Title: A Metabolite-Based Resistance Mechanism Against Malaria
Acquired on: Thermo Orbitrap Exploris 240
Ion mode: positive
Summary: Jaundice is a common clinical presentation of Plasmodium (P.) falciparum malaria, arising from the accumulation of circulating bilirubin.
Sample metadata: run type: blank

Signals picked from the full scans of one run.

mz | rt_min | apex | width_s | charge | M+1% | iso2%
723.3334 | 16.26 | 2.8e4 | 7 | - | - | -
802.2593 | 16.26 | 2.3e4 | 17 | - | - | -
893.9367 | 16.26 | 2.2e4 | 7 | - | - | -
121.0871 | 16.26 | 1.8e4 | 13 | - | - | -
841.5551 | 16.27 | 6.3e4 | 15 | - | - | -
143.9586 | 16.27 | 5.1e4 | 697 | - | - | -
796.8419 | 16.27 | 3.8e4 | 10 | - | - | -
798.3162 | 16.27 | 2.3e4 | 5 | - | - | -
799.9967 | 16.27 | 2.2e4 | 26 | - | - | -
843.9994 | 16.27 | 2.2e4 | 13 | 2 | 151 | -
840.9989 | 16.27 | 2.1e4 | 9 | - | - | -
171.1376 | 16.27 | 2.0e4 | 211 | - | - | -
540.4461 | 16.27 | 1.7e4 | 39 | - | - | -
128.1431 | 16.27 | 1.7e4 | 26 | - | - | -
759.5507 | 16.29 | 3.2e4 | 18 | - | - | -
893.3503 | 16.30 | 3.0e4 | 11 | - | - | -
893.5299 | 16.30 | 2.7e4 | 11 | - | - | -
779.8813 | 16.30 | 2.3e4 | 16 | - | - | -
520.3318 | 16.30 | 1.5e4 | 11 | - | - | -
206.0664 | 16.30 | 1.3e4 | 10 | - | - | -
796.8945 | 16.32 | 5.3e4 | 14 | - | - | -
857.4678 | 16.32 | 4.9e4 | 8 | - | - | -
779.6087 | 16.32 | 4.3e4 | 8 | - | - | -
757.5509 | 16.32 | 3.5e4 | 5 | - | - | -
842.5537 | 16.32 | 2.0e4 | 8 | - | - | -
757.1510 | 16.33 | 3.7e4 | 21 | - | - | -
841.6665 | 16.33 | 3.0e4 | 7 | - | - | -
842.8329 | 16.33 | 2.1e4 | 14 | - | - | -
799.6827 | 16.33 | 2.0e4 | 9 | - | - | -
889.2878 | 16.33 | 1.9e4 | 9 | - | - | -
840.5535 | 16.33 | 1.7e4 | 14 | - | - | -
95.0601 | 16.33 | 1.7e4 | 20 | - | - | -
182.9807 | 16.33 | 1.5e4 | 7 | - | - | -
400.3051 | 16.33 | 1.3e4 | 22 | - | - | -
102.0911 | 16.33 | 1.3e4 | 7 | - | - | -
173.1169 | 16.33 | 1.2e4 | 7 | - | - | -
893.2340 | 16.35 | 4.7e4 | 7 | - | - | -
759.2999 | 16.35 | 4.2e4 | 6 | - | - | -
779.4261 | 16.35 | 3.9e4 | 8 | - | - | -
840.4430 | 16.35 | 3.0e4 | 7 | - | - | -
757.4521 | 16.35 | 2.7e4 | 7 | - | - | -
352.2323 | 16.35 | 1.2e4 | 12 | - | - | -
841.1112 | 16.36 | 6.6e4 | 7 | - | - | -
799.4218 | 16.36 | 5.4e4 | 6 | - | - | -
893.1173 | 16.36 | 2.8e4 | 15 | - | - | -
893.0583 | 16.36 | 2.8e4 | 7 | - | - | -
857.2679 | 16.38 | 6.7e4 | 16 | - | - | -
799.2630 | 16.38 | 5.3e4 | 9 | - | - | -
843.9435 | 16.38 | 2.7e4 | 12 | - | - | -
857.7687 | 16.38 | 2.5e4 | 16 | - | - | -
841.7218 | 16.38 | 2.5e4 | 19 | - | - | -
76.0755 | 16.38 | 1.7e4 | 13 | - | - | -
98.0710 | 16.38 | 1.6e4 | 5 | - | - | -
209.1381 | 16.38 | 1.5e4 | 23 | - | - | -
158.9610 | 16.38 | 1.3e4 | 7 | - | - | -
797.2112 | 16.40 | 7.4e4 | 14 | - | - | -
891.0006 | 16.40 | 7.2e4 | 9 | - | - | -
799.1578 | 16.40 | 6.4e4 | 5 | - | - | -
797.3680 | 16.40 | 5.3e4 | 4 | - | - | -
759.3507 | 16.40 | 4.5e4 | 4 | - | - | -
845.2206 | 16.40 | 1.9e4 | 6 | - | - | -
133.1050 | 16.40 | 1.9e4 | 29 | - | - | -
368.2637 | 16.40 | 1.8e4 | 66 | - | - | -
335.9090 | 16.40 | 1.7e4 | 30 | - | - | -
757.4007 | 16.41 | 3.1e4 | 7 | - | - | -
846.7175 | 16.41 | 2.5e4 | 9 | - | - | -
797.9990 | 16.41 | 1.9e4 | 5 | - | - | -
844.3273 | 16.43 | 3.8e4 | 5 | - | - | -
145.0969 | 16.43 | 1.4e4 | 8 | - | - | -
779.7904 | 16.44 | 3.2e4 | 12 | - | - | -
892.9372 | 16.44 | 2.5e4 | 7 | - | - | -
797.7357 | 16.44 | 2.2e4 | 9 | - | - | -
800.2599 | 16.44 | 2.2e4 | 6 | - | - | -
277.2004 | 16.44 | 1.9e4 | 33 | - | - | -
762.3483 | 16.44 | 1.8e4 | 7 | - | - | -
847.8284 | 16.44 | 1.3e4 | 6 | - | - | -
797.3168 | 16.46 | 4.4e4 | 7 | - | - | -
799.5803 | 16.46 | 2.5e4 | 10 | - | - | -
840.9994 | 16.46 | 2.4e4 | 7 | - | - | -
388.3164 | 16.46 | 1.9e4 | 17 | - | - | -
250.1772 | 16.46 | 1.7e4 | 18 | - | - | -
301.2045 | 16.46 | 1.4e4 | 16 | - | - | -
298.1855 | 16.46 | 1.4e4 | 6 | - | - | -
242.2839 | 16.46 | 1.3e4 | 9 | - | - | -
844.2727 | 16.47 | 4.0e4 | 8 | - | - | -
799.3696 | 16.49 | 7.1e4 | 5 | - | - | -
843.4990 | 16.49 | 6.4e4 | 7 | - | - | -
891.0593 | 16.49 | 5.6e4 | 4 | - | - | -
759.3011 | 16.49 | 4.2e4 | 3 | - | - | -
857.6697 | 16.49 | 3.6e4 | 12 | - | - | -
893.4123 | 16.49 | 3.0e4 | 10 | - | - | -
800.1535 | 16.49 | 2.9e4 | 16 | - | - | -
796.2615 | 16.49 | 2.8e4 | 19 | - | - | -
804.6810 | 16.49 | 2.1e4 | 9 | - | - | -
802.8361 | 16.49 | 1.8e4 | 11 | - | - | -
139.0495 | 16.49 | 1.8e4 | 18 | - | - | -
846.3880 | 16.49 | 1.5e4 | 4 | - | - | -
293.1954 | 16.49 | 1.5e4 | 7 | - | - | -
452.3213 | 16.49 | 1.5e4 | 10 | - | - | -
779.5174 | 16.50 | 4.1e4 | 14 | - | - | -
800.1011 | 16.50 | 2.9e4 | 12 | - | - | -
183.0778 | 16.50 | 2.1e4 | 236 | - | - | -
895.1118 | 16.52 | 1.8e4 | 6 | - | - | -
540.4462 | 16.52 | 1.6e4 | 15 | - | - | -
146.0810 | 16.52 | 1.4e4 | 10 | - | - | -
155.1064 | 16.52 | 1.4e4 | 18 | - | - | -
378.3572 | 16.52 | 1.4e4 | 28 | - | - | -
759.5014 | 16.53 | 4.3e4 | 13 | - | - | -
843.3870 | 16.53 | 2.3e4 | 7 | 2 | 143 | -
798.8905 | 16.53 | 2.1e4 | 8 | - | - | -
254.1594 | 16.53 | 1.4e4 | 30 | - | - | -
799.3170 | 16.55 | 6.4e4 | 7 | - | - | -
841.0547 | 16.55 | 4.9e4 | 11 | - | - | -
324.8826 | 16.55 | 1.8e4 | 13 | - | - | -
757.5515 | 16.55 | 1.4e4 | 10 | - | - | -
796.9480 | 16.56 | 6.4e4 | 11 | - | - | -
894.2903 | 16.56 | 3.4e4 | 7 | - | - | -
843.2766 | 16.56 | 2.6e4 | 6 | - | - | -
843.6116 | 16.58 | 6.6e4 | 10 | 1 | 45 | -
893.5282 | 16.58 | 3.4e4 | 5 | - | - | -
779.6996 | 16.58 | 2.2e4 | 7 | - | - | -
758.4513 | 16.58 | 1.6e4 | 6 | - | - | -
757.3005 | 16.59 | 4.6e4 | 6 | - | - | -
801.9988 | 16.59 | 2.3e4 | 11 | - | - | -
842.2208 | 16.59 | 2.2e4 | 6 | 1 | 71 | -
798.7903 | 16.59 | 2.1e4 | 5 | - | - | -
799.5290 | 16.61 | 5.2e4 | 6 | - | - | -
759.8047 | 16.61 | 1.6e4 | 6 | - | - | -
388.3163 | 16.61 | 1.4e4 | 18 | - | - | -
800.2590 | 16.63 | 2.2e4 | 8 | - | - | -
797.1061 | 16.64 | 7.2e4 | 7 | - | - | -
843.7225 | 16.64 | 4.6e4 | 7 | - | - | -
846.6618 | 16.64 | 2.7e4 | 8 | - | - | -
844.6612 | 16.64 | 2.4e4 | 12 | - | - | -
759.6511 | 16.64 | 2.0e4 | 14 | - | - | -
84.9595 | 16.64 | 1.7e4 | 36 | - | - | -
757.4514 | 16.66 | 3.4e4 | 13 | - | - | -
841.8325 | 16.66 | 2.7e4 | 8 | - | - | -
840.6084 | 16.66 | 2.4e4 | 6 | - | - | -
796.7904 | 16.66 | 2.1e4 | 5 | - | - | -
328.2324 | 16.66 | 2.1e4 | 24 | - | - | -
840.9987 | 16.67 | 3.0e4 | 13 | - | - | -
799.9435 | 16.67 | 2.3e4 | 7 | - | - | -
798.7373 | 16.67 | 2.3e4 | 6 | - | - | -
838.6609 | 16.67 | 2.3e4 | 6 | - | - | -
848.1646 | 16.67 | 2.1e4 | 8 | - | - | -
187.9809 | 16.67 | 1.6e4 | 42 | - | - | -
267.1716 | 16.67 | 1.5e4 | 14 | - | - | -
759.6018 | 16.69 | 3.0e4 | 9 | - | - | -
893.2934 | 16.69 | 2.9e4 | 26 | - | - | -
799.1051 | 16.69 | 2.3e4 | 5 | - | - | -
842.7768 | 16.70 | 2.9e4 | 5 | - | - | -
893.1144 | 16.70 | 2.9e4 | 5 | - | - | -
799.0525 | 16.70 | 2.8e4 | 11 | - | - | -
891.3449 | 16.70 | 1.8e4 | 5 | - | - | -
779.7914 | 16.70 | 1.4e4 | 5 | - | - | -
182.9807 | 16.70 | 1.2e4 | 5 | - | - | -
757.3514 | 16.72 | 6.3e4 | 4 | - | - | -
841.5558 | 16.72 | 5.8e4 | 18 | - | - | -
799.6861 | 16.72 | 2.6e4 | 15 | - | - | -
798.4202 | 16.72 | 1.9e4 | 7 | - | - | -
799.4748 | 16.73 | 5.3e4 | 7 | - | - | -
757.1502 | 16.73 | 4.1e4 | 8 | - | - | -
893.3530 | 16.73 | 2.5e4 | 13 | - | - | -
844.6071 | 16.73 | 2.5e4 | 24 | - | - | -
326.9240 | 16.73 | 2.2e4 | 23 | - | - | -
892.9975 | 16.73 | 1.7e4 | 6 | - | - | -
195.9931 | 16.73 | 1.7e4 | 87 | - | - | -
293.1954 | 16.73 | 1.3e4 | 14 | - | - | -
891.0579 | 16.75 | 4.6e4 | 6 | - | - | -
299.9632 | 16.75 | 4.3e4 | 32 | - | - | -
759.1993 | 16.75 | 2.6e4 | 12 | - | - | -
798.2106 | 16.75 | 2.5e4 | 10 | - | - | -
757.5018 | 16.75 | 2.0e4 | 9 | - | - | -
72.0443 | 16.75 | 1.3e4 | 7 | - | - | -
843.7778 | 16.76 | 6.3e4 | 18 | - | - | -
110.0084 | 16.76 | 3.8e4 | 24 | - | - | -
155.0299 | 16.76 | 2.3e4 | 22 | - | - | -
846.1649 | 16.76 | 1.8e4 | 17 | - | - | -
185.9777 | 16.76 | 1.4e4 | 8 | - | - | -
844.5523 | 16.78 | 3.3e4 | 32 | - | - | -
842.8321 | 16.78 | 2.0e4 | 6 | - | - | -
894.2872 | 16.78 | 1.9e4 | 6 | - | - | -
400.3050 | 16.78 | 1.2e4 | 4 | - | - | -
169.0455 | 16.79 | 5.8e4 | 37 | - | - | -
796.2597 | 16.79 | 2.2e4 | 10 | - | - | -
85.0758 | 16.79 | 1.4e4 | 8 | - | - | -
844.3844 | 16.81 | 3.2e4 | 18 | - | - | -
842.4423 | 16.81 | 2.5e4 | 8 | - | - | -
757.0493 | 16.81 | 2.5e4 | 6 | - | - | -
128.0190 | 16.81 | 2.1e4 | 16 | - | - | -
896.3431 | 16.81 | 2.0e4 | 9 | - | - | -
163.1326 | 16.81 | 1.9e4 | 206 | - | - | -
799.2637 | 16.83 | 6.2e4 | 5 | - | - | -
88.1118 | 16.83 | 2.0e4 | 37 | - | - | -
857.7691 | 16.83 | 1.9e4 | 14 | - | - | -
847.8847 | 16.83 | 1.9e4 | 9 | - | - | -
841.1113 | 16.84 | 5.9e4 | 7 | 1 | 49 | -
797.3166 | 16.84 | 3.6e4 | 32 | - | - | -
893.1757 | 16.84 | 2.9e4 | 6 | - | - | -
298.9653 | 16.84 | 2.1e4 | 14 | - | - | -
98.0710 | 16.84 | 1.5e4 | 39 | - | - | -
800.9450 | 16.84 | 1.5e4 | 6 | - | - | -
256.2995 | 16.84 | 1.3e4 | 6 | - | - | -
757.2506 | 16.86 | 5.5e4 | 24 | - | - | -
797.4219 | 16.86 | 3.5e4 | 18 | - | - | -
152.0382 | 16.86 | 2.9e4 | 32 | - | - | -
797.8947 | 16.86 | 2.0e4 | 10 | - | - | -
95.0601 | 16.86 | 1.4e4 | 8 | - | - | -
797.0001 | 16.87 | 7.4e4 | 5 | - | - | -
757.4014 | 16.87 | 5.1e4 | 12 | - | - | -
799.6313 | 16.87 | 3.1e4 | 6 | - | - | -
843.8340 | 16.87 | 3.0e4 | 27 | - | - | -
802.3129 | 16.87 | 2.0e4 | 9 | - | - | -
138.0911 | 16.87 | 1.5e4 | 21 | - | - | -
799.1054 | 16.89 | 2.3e4 | 15 | - | - | -
145.0968 | 16.89 | 1.6e4 | 9 | - | - | -
890.7642 | 16.90 | 6.3e4 | 6 | - | - | -
844.4959 | 16.90 | 3.3e4 | 5 | - | - | -
798.5274 | 16.90 | 2.0e4 | 6 | - | - | -
209.1381 | 16.90 | 1.9e4 | 19 | - | - | -
889.7628 | 16.90 | 1.8e4 | 17 | - | - | -
892.1746 | 16.90 | 1.7e4 | 8 | - | - | -
799.3692 | 16.92 | 7.4e4 | 7 | - | - | -
841.6667 | 16.92 | 4.3e4 | 15 | - | - | -
799.5272 | 16.92 | 3.0e4 | 22 | - | - | -
760.1976 | 16.92 | 2.8e4 | 15 | - | - | -
800.2073 | 16.92 | 2.4e4 | 12 | - | - | -
896.7588 | 16.92 | 2.0e4 | 8 | - | - | -
759.4508 | 16.93 | 4.3e4 | 15 | - | - | -
857.1670 | 16.93 | 3.5e4 | 29 | - | - | -
187.9809 | 16.93 | 1.7e4 | 58 | - | - | -
400.3051 | 16.93 | 1.5e4 | 20 | - | - | -
893.3530 | 16.95 | 3.9e4 | 11 | - | - | -
843.8901 | 16.95 | 3.0e4 | 25 | 3 | 79 | -
844.4407 | 16.95 | 2.6e4 | 6 | 1 | 74 | -
800.1032 | 16.95 | 2.1e4 | 17 | - | - | -
798.1572 | 16.95 | 2.1e4 | 6 | - | - | -
805.3131 | 16.95 | 1.8e4 | 6 | - | - | -
709.5136 | 16.95 | 1.8e4 | 30 | - | - | -
155.1064 | 16.95 | 1.4e4 | 19 | - | - | -
173.1169 | 16.95 | 1.3e4 | 10 | - | - | -
890.6464 | 16.96 | 5.9e4 | 13 | - | - | -
896.5241 | 16.96 | 2.6e4 | 7 | - | - | -
893.1162 | 16.96 | 2.5e4 | 16 | - | - | -
842.2755 | 16.96 | 2.2e4 | 10 | 3 | 136 | -
796.4718 | 16.96 | 2.1e4 | 8 | - | - | -
759.2202 | 16.98 | 1.7e4 | 12 | - | - | -
890.4697 | 17.01 | 4.2e4 | 7 | - | - | -
759.3506 | 17.01 | 3.5e4 | 13 | - | - | -
891.0596 | 17.01 | 2.9e4 | 10 | - | - | -
114.1105 | 17.01 | 1.5e4 | 19 | - | - | -
841.1658 | 17.03 | 7.0e4 | 10 | - | - | -
894.1714 | 17.03 | 2.6e4 | 6 | - | - | -
844.0557 | 17.03 | 2.4e4 | 6 | - | - | -
799.9969 | 17.03 | 2.2e4 | 17 | - | - | -
360.8743 | 17.03 | 1.5e4 | 10 | - | - | -
796.1558 | 17.04 | 2.0e4 | 12 | - | - | -
757.4508 | 17.06 | 5.5e4 | 5 | - | - | -
757.3509 | 17.06 | 4.4e4 | 8 | - | - | -
779.5169 | 17.06 | 2.8e4 | 7 | - | - | -
840.4416 | 17.06 | 2.5e4 | 14 | - | - | -
267.1716 | 17.06 | 1.4e4 | 9 | - | - | -
199.9987 | 17.06 | 1.3e4 | 5 | - | - | -
760.0985 | 17.06 | 1.2e4 | 9 | - | - | -
844.4968 | 17.07 | 3.5e4 | 12 | - | - | -
845.9393 | 17.07 | 1.9e4 | 9 | - | - | -
84.9595 | 17.07 | 1.3e4 | 14 | - | - | -
759.6009 | 17.09 | 3.7e4 | 25 | - | - | -
798.9467 | 17.09 | 2.2e4 | 13 | - | - | -
846.6053 | 17.09 | 1.9e4 | 10 | - | - | -
841.0548 | 17.10 | 6.1e4 | 8 | 2 | 81 | -
843.7217 | 17.10 | 3.9e4 | 26 | - | - | -
843.5550 | 17.10 | 3.8e4 | 9 | - | - | -
846.8867 | 17.10 | 3.3e4 | 7 | - | - | -
802.1031 | 17.10 | 2.8e4 | 7 | - | - | -
891.1769 | 17.10 | 2.2e4 | 6 | - | - | -
94.0649 | 17.10 | 1.6e4 | 6 | - | - | -
293.1953 | 17.10 | 1.4e4 | 7 | - | - | -
846.4992 | 17.10 | 1.2e4 | 7 | - | - | -
168.1227 | 17.12 | 4.2e4 | 392 | - | - | -
759.5513 | 17.12 | 3.1e4 | 22 | - | - | -
840.9998 | 17.12 | 2.4e4 | 10 | - | - | -
88.1119 | 17.12 | 1.7e4 | 44 | - | - | -
254.1595 | 17.12 | 1.6e4 | 27 | - | - | -
759.3014 | 17.13 | 5.7e4 | 10 | - | - | -
844.4402 | 17.13 | 3.1e4 | 11 | - | - | -
779.4265 | 17.13 | 2.9e4 | 7 | - | - | -
442.3368 | 17.13 | 1.4e4 | 7 | - | - | -
893.0568 | 17.15 | 3.0e4 | 9 | - | - | -
844.3294 | 17.15 | 2.9e4 | 12 | - | - | -
151.9494 | 17.15 | 1.8e4 | 44 | - | - | -
759.3512 | 17.17 | 3.8e4 | 6 | - | - | -
757.4003 | 17.17 | 2.8e4 | 7 | - | - | -
892.9993 | 17.17 | 2.5e4 | 19 | - | - | -
193.1431 | 17.17 | 2.4e4 | 300 | - | - | -
894.2886 | 17.17 | 2.0e4 | 7 | - | - | -
76.0755 | 17.17 | 1.8e4 | 21 | - | - | -
126.0547 | 17.17 | 1.8e4 | 125 | - | - | -
756.3986 | 17.17 | 1.2e4 | 7 | - | - | -
890.5285 | 17.18 | 5.6e4 | 18 | - | - | -
800.0484 | 17.18 | 2.9e4 | 20 | - | - | -
802.4167 | 17.18 | 2.6e4 | 6 | - | - | -
169.1333 | 17.18 | 1.2e4 | 9 | - | - | -
800.1032 | 17.20 | 2.2e4 | 6 | - | - | -
893.4699 | 17.20 | 2.0e4 | 7 | - | - | -
97.0394 | 17.20 | 1.6e4 | 25 | - | - | -
182.9807 | 17.20 | 1.6e4 | 23 | - | - | -
799.3167 | 17.21 | 6.3e4 | 7 | - | - | -
757.2006 | 17.21 | 4.7e4 | 11 | - | - | -
840.3856 | 17.21 | 2.6e4 | 7 | - | - | -
799.5807 | 17.21 | 2.5e4 | 7 | 1 | 50 | -
842.1099 | 17.21 | 2.1e4 | 10 | - | - | -
854.6041 | 17.21 | 2.0e4 | 10 | - | - | -
299.1823 | 17.21 | 1.6e4 | 20 | - | - | -
799.9458 | 17.23 | 2.4e4 | 8 | - | - | -
779.4257 | 17.23 | 2.3e4 | 16 | - | - | -
842.3329 | 17.23 | 2.2e4 | 16 | - | - | -
801.6852 | 17.23 | 2.1e4 | 6 | - | - | -
797.9995 | 17.23 | 2.1e4 | 9 | - | - | -
802.7328 | 17.23 | 2.1e4 | 10 | - | - | -
797.2632 | 17.24 | 6.3e4 | 6 | - | - | -
843.9461 | 17.24 | 4.5e4 | 7 | - | - | -
799.1580 | 17.24 | 4.0e4 | 11 | - | - | -
796.8421 | 17.24 | 4.0e4 | 13 | - | - | -
194.9747 | 17.24 | 3.6e4 | 56 | - | - | -
841.7778 | 17.24 | 2.9e4 | 9 | - | - | -
850.3319 | 17.24 | 1.9e4 | 11 | - | - | -
801.8428 | 17.24 | 1.8e4 | 8 | - | - | -
244.1539 | 17.24 | 1.2e4 | 12 | - | - | -
890.8237 | 17.26 | 6.9e4 | 12 | - | - | -
890.7055 | 17.26 | 6.5e4 | 10 | - | - | -
799.2111 | 17.26 | 5.4e4 | 11 | 1 | 62 | -
757.5514 | 17.26 | 4.4e4 | 9 | - | - | -
797.3686 | 17.26 | 3.4e4 | 16 | - | - | -
759.6511 | 17.26 | 3.4e4 | 9 | - | - | -
799.1063 | 17.26 | 3.2e4 | 9 | - | - | -
843.7784 | 17.26 | 2.8e4 | 9 | - | - | -
846.9962 | 17.26 | 2.6e4 | 12 | - | - | -
857.7690 | 17.26 | 2.0e4 | 8 | - | - | -
798.7872 | 17.26 | 2.0e4 | 5 | - | - | -
98.0711 | 17.26 | 1.6e4 | 8 | - | - | -
139.0497 | 17.26 | 1.6e4 | 39 | - | - | -
310.2219 | 17.26 | 1.3e4 | 6 | - | - | -
685.2024 | 17.26 | 1.2e4 | 6 | - | - | -
210.1121 | 17.27 | 3.9e4 | 495 | - | - | -
149.9525 | 17.27 | 3.2e4 | 49 | - | - | -
799.6317 | 17.27 | 2.0e4 | 14 | - | - | -
759.5017 | 17.29 | 2.1e4 | 5 | - | - | -
893.3518 | 17.29 | 1.9e4 | 9 | - | - | -
102.0911 | 17.29 | 1.4e4 | 19 | - | - | -
893.1757 | 17.30 | 4.0e4 | 17 | - | - | -
843.8892 | 17.30 | 2.2e4 | 18 | - | - | -
845.7746 | 17.30 | 1.8e4 | 19 | - | - | -
891.0587 | 17.32 | 3.1e4 | 6 | - | - | -
757.4512 | 17.32 | 3.0e4 | 6 | - | - | -
893.2339 | 17.32 | 2.0e4 | 5 | - | - | -
799.3698 | 17.33 | 6.4e4 | 17 | - | - | -
799.5273 | 17.33 | 4.0e4 | 8 | - | - | -
779.6087 | 17.33 | 3.3e4 | 13 | - | - | -
857.6684 | 17.33 | 2.6e4 | 13 | - | - | -
843.3868 | 17.35 | 2.8e4 | 8 | - | - | -
799.4758 | 17.35 | 2.0e4 | 8 | - | - | -
220.9342 | 17.35 | 1.7e4 | 34 | - | - | -
128.1432 | 17.37 | 1.4e4 | 34 | - | - | -
192.9759 | 17.38 | 5.5e4 | 56 | - | - | -
845.9964 | 17.38 | 2.3e4 | 6 | - | - | -
891.1770 | 17.38 | 1.8e4 | 7 | 1 | 90 | -
202.1798 | 17.38 | 1.2e4 | 43 | - | - | -
844.7177 | 17.40 | 1.7e4 | 6 | - | - | -
98.0598 | 17.40 | 1.5e4 | 4 | - | - | -
384.3103 | 17.40 | 1.3e4 | 25 | - | - | -
182.9808 | 17.40 | 1.0e4 | 17 | - | - | -
843.8329 | 17.41 | 2.2e4 | 9 | - | - | -
186.1121 | 17.41 | 1.2e4 | 27 | - | - | -
139.0499 | 17.43 | 1.7e4 | 12 | - | - | -
76.0755 | 17.43 | 1.5e4 | 23 | - | - | -
238.9069 | 17.43 | 1.3e4 | 20 | - | - | -
72.0443 | 17.43 | 1.1e4 | 15 | - | - | -
707.4899 | 17.44 | 1.8e4 | 21 | - | - | -
314.1804 | 17.44 | 1.1e4 | 16 | - | - | -
140.1261 | 17.44 | 1.1e4 | 23 | - | - | -
89.0788 | 17.46 | 1.4e4 | 37 | - | - | -
230.1747 | 17.46 | 1.2e4 | 19 | - | - | -
248.1430 | 17.46 | 1.2e4 | 15 | - | - | -
426.3054 | 17.46 | 1.2e4 | 19 | - | - | -
527.4338 | 17.47 | 1.4e4 | 7 | - | - | -
329.0047 | 17.47 | 1.3e4 | 15 | - | - | -
186.1962 | 17.47 | 1.2e4 | 19 | - | - | -
112.0504 | 17.47 | 1.2e4 | 10 | - | - | -
292.8872 | 17.47 | 1.1e4 | 7 | - | - | -
223.1537 | 17.47 | 1.1e4 | 19 | - | - | -
375.3045 | 17.47 | 1.1e4 | 19 | - | - | -
79.0210 | 17.47 | 1.1e4 | 52 | - | - | -
146.1537 | 17.47 | 9.6e3 | 16 | - | - | -
158.1649 | 17.49 | 2.0e4 | 31 | - | - | -
252.1883 | 17.49 | 1.3e4 | 23 | - | - | -
169.1332 | 17.49 | 1.2e4 | 23 | - | - | -
163.9647 | 17.49 | 1.1e4 | 12 | - | - | -
628.4981 | 17.49 | 1.0e4 | 6 | - | - | -
